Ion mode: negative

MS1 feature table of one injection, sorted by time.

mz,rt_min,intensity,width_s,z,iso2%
312.170,12.63,1.4e1,7,-,-
200.853,12.63,1.0e1,7,-,-
118.908,12.64,6.6e0,6,-,-
125.928,12.65,1.9e1,6,-,-
155.869,12.65,5.6e0,4,-,-
136.888,12.67,1.4e1,5,-,-
197.852,12.67,9.1e0,8,-,-
353.208,12.68,6.1e0,4,-,-
368.983,12.68,7.1e0,3,-,-
138.888,12.68,6.1e0,5,-,-
179.844,12.68,4.7e0,5,-,-
707.496,12.69,6.1e0,4,-,-
173.866,12.69,5.1e0,4,-,-
118.995,12.70,8.1e0,6,-,-
172.871,12.71,9.1e0,3,-,-
313.170,12.71,8.1e0,3,-,-
187.981,12.71,7.9e0,4,-,-
187.856,12.73,5.1e0,6,-,-
136.890,12.74,1.6e1,3,-,-
112.986,12.74,1.1e1,11,-,-
174.832,12.74,1.1e1,5,-,-
118.929,12.74,9.1e0,4,-,-
183.013,12.74,8.1e0,4,-,-
309.178,12.74,1.9e1,3,-,-
199.855,12.74,1.2e1,6,-,-
159.877,12.75,1.5e1,3,-,-
170.838,12.76,4.5e1,21,-,-
172.836,12.77,2.7e1,5,-,-
162.844,12.77,1.9e1,7,-,-
180.869,12.77,1.0e1,3,-,-
134.987,12.77,5.6e0,3,-,-
125.873,12.78,2.2e1,18,-,-
144.925,12.78,1.2e1,4,-,-
178.980,12.79,9.1e0,4,-,-
101.930,12.79,7.1e0,4,-,-
125.931,12.79,1.9e1,4,-,-
102.948,12.79,1.9e1,7,-,-
199.805,12.79,1.1e1,4,-,-
143.870,12.80,6.0e0,4,-,-
132.907,12.80,3.0e0,6,-,-
117.930,12.81,2.9e1,22,-,-
199.810,12.81,1.0e1,3,-,-
421.244,12.82,6.1e0,4,-,-
206.832,12.83,6.1e0,7,-,-
159.872,12.84,1.2e1,4,-,-
125.926,12.85,1.7e1,4,-,-
183.863,12.85,3.0e0,5,-,-
137.013,12.87,3.1e1,7,-,-
125.877,12.88,1.9e1,5,-,-
210.825,12.88,6.1e0,4,-,-
117.930,12.89,3.4e1,8,-,-
707.465,12.89,6.1e0,5,-,-
160.844,12.90,1.9e1,14,-,-
127.873,12.90,1.2e1,7,-,-
155.876,12.90,6.1e0,5,-,-
137.009,12.92,2.7e1,7,-,-
168.841,12.92,2.2e1,5,-,-
178.979,12.92,1.0e1,7,-,-
153.870,12.92,6.1e0,10,-,-
199.858,12.93,1.6e1,10,-,-
114.936,12.93,9.1e0,3,-,-
102.940,12.94,1.5e1,4,-,-
134.897,12.95,3.9e1,12,-,-
325.193,12.96,1.6e1,5,-,-
705.470,12.96,9.0e0,5,-,-
144.922,12.96,1.2e1,8,-,-
136.890,12.97,1.8e1,9,-,-
161.864,12.97,1.2e1,6,-,-
100.936,12.99,4.2e1,7,-,-
125.931,13.00,1.9e1,2,-,-
162.843,13.00,1.8e1,7,-,-
200.857,13.00,1.3e1,9,-,-
174.881,13.00,1.0e1,5,-,-
118.992,13.01,8.1e0,3,-,-
198.863,13.01,5.1e0,4,-,-
188.853,13.01,5.1e0,4,-,-
176.819,13.01,3.0e0,4,-,-
263.177,13.02,1.9e1,7,-,-
137.012,13.03,2.6e1,6,-,-
429.808,13.03,4.1e0,4,-,-
405.274,13.04,2.5e1,6,-,-
272.795,13.04,8.1e0,3,-,-
134.893,13.05,4.1e1,5,-,-
183.019,13.05,1.2e1,13,-,-
421.240,13.05,5.7e0,4,-,-
197.815,13.06,2.1e1,10,-,-
164.840,13.06,6.1e0,8,-,-
170.839,13.06,3.3e1,9,-,-
168.839,13.06,2.5e1,5,-,-
114.935,13.07,1.3e1,2,-,-
146.938,13.08,1.1e1,3,-,-
159.879,13.08,1.0e1,4,-,-
134.986,13.09,6.6e0,6,-,-
199.856,13.11,2.6e1,5,-,-
174.874,13.11,8.0e0,3,-,-
481.271,13.12,5.1e0,7,-,-
100.934,13.12,4.6e1,23,-,-
405.273,13.12,2.4e1,2,-,-
216.859,13.12,1.2e1,3,-,-
145.930,13.12,6.1e0,4,-,-
170.838,13.13,3.6e1,9,-,-
293.179,13.13,8.1e0,5,-,-
117.931,13.14,3.9e1,11,-,-
160.848,13.15,1.4e1,4,-,-
325.189,13.15,1.4e1,4,-,-
125.876,13.15,1.2e1,4,-,-
113.929,13.16,1.2e1,7,-,-
353.213,13.16,7.8e0,6,-,-
206.824,13.16,6.1e0,5,-,-
311.170,13.18,3.8e1,11,-,-
118.929,13.18,9.1e0,3,-,-
381.241,13.18,3.0e0,7,-,-
125.931,13.19,1.8e1,9,-,-
119.921,13.19,4.1e0,5,-,-
174.828,13.20,1.4e1,7,-,-
102.955,13.20,9.7e0,8,-,-
421.234,13.20,6.8e0,4,-,-
114.941,13.21,1.2e1,3,-,-
208.831,13.21,1.1e1,4,-,-
127.870,13.21,9.1e0,5,-,-
137.010,13.22,2.8e1,13,-,-
146.946,13.22,5.6e0,6,-,-
160.845,13.23,1.6e1,4,-,-
263.170,13.23,3.0e1,10,-,-
381.241,13.23,3.0e0,7,-,-
486.296,13.25,2.5e1,7,-,-
162.983,13.25,7.1e0,6,-,-
206.838,13.25,4.1e0,3,-,-
197.862,13.26,1.4e1,4,-,-
104.929,13.26,4.1e0,10,-,-
476.203,13.27,4.1e0,5,-,-
486.305,13.28,1.6e1,4,-,-
144.925,13.28,1.1e1,5,-,-
101.926,13.28,7.1e0,3,-,-
134.896,13.28,3.9e1,27,-,-
309.179,13.29,1.6e1,4,-,-
113.933,13.29,7.1e0,4,-,-
168.839,13.30,2.8e1,6,-,-
136.893,13.31,1.7e1,6,-,-
208.827,13.31,8.1e0,7,-,-
311.177,13.32,3.4e1,12,-,-
170.835,13.32,3.0e1,9,-,-
229.024,13.32,6.1e0,4,-,-
325.192,13.33,2.9e1,9,-,-
159.880,13.33,8.6e0,4,-,-
145.937,13.33,5.1e0,4,-,-
197.811,13.34,1.6e1,5,-,-
195.813,13.34,1.1e1,6,-,-
174.829,13.34,1.1e1,3,-,-
339.212,13.34,7.1e0,6,-,-
125.876,13.37,1.6e1,5,-,-
163.859,13.37,6.1e0,6,-,-
170.840,13.38,3.0e1,12,-,-
486.299,13.38,2.3e1,8,-,-
174.874,13.38,1.3e1,5,-,-
161.865,13.38,1.2e1,9,-,-
114.939,13.39,1.9e1,8,-,-
142.947,13.39,5.1e0,5,-,-
401.808,13.39,5.1e0,4,-,-
178.870,13.40,8.5e0,3,-,-
189.863,13.40,5.1e0,4,-,-
200.854,13.41,1.4e1,8,-,-
157.864,13.41,5.1e0,5,-,-
405.278,13.42,2.2e1,7,-,-
102.944,13.42,1.5e1,4,-,-
136.896,13.43,1.6e1,5,-,-
162.840,13.43,1.4e1,4,-,-
134.986,13.43,6.1e0,6,-,-
134.899,13.44,4.1e1,4,-,-
118.926,13.44,8.3e0,5,-,-
370.793,13.44,4.1e0,4,-,-
112.991,13.45,7.7e0,5,-,-
137.011,13.45,2.7e1,23,-,-
112.987,13.45,1.6e1,4,-,-
465.292,13.45,6.1e0,3,-,-
157.937,13.45,4.1e0,3,-,-
705.482,13.46,9.1e0,4,-,-
194.830,13.47,3.0e0,4,-,-
199.857,13.49,3.4e1,6,-,-
168.836,13.50,2.1e1,4,-,-
183.016,13.50,6.1e0,5,-,-
117.930,13.50,3.4e1,20,-,-
405.268,13.50,2.8e1,4,-,-
208.832,13.50,1.1e1,4,-,-
127.877,13.50,1.0e1,3,-,-
101.935,13.51,1.1e1,8,-,-
125.878,13.51,9.3e0,6,-,-
120.900,13.51,5.1e0,7,-,-
311.174,13.52,2.4e1,9,-,-
265.147,13.52,7.8e0,4,-,-
172.835,13.53,3.0e1,10,-,-
161.867,13.54,1.5e1,4,-,-
101.931,13.54,1.0e1,6,-,-
326.184,13.54,4.2e0,5,-,-
125.931,13.55,1.3e1,7,-,-
174.834,13.55,1.1e1,9,-,-
197.855,13.55,5.9e0,4,-,-
178.864,13.56,8.1e0,6,-,-
118.928,13.60,1.5e1,5,-,-
207.842,13.61,6.1e0,5,-,-
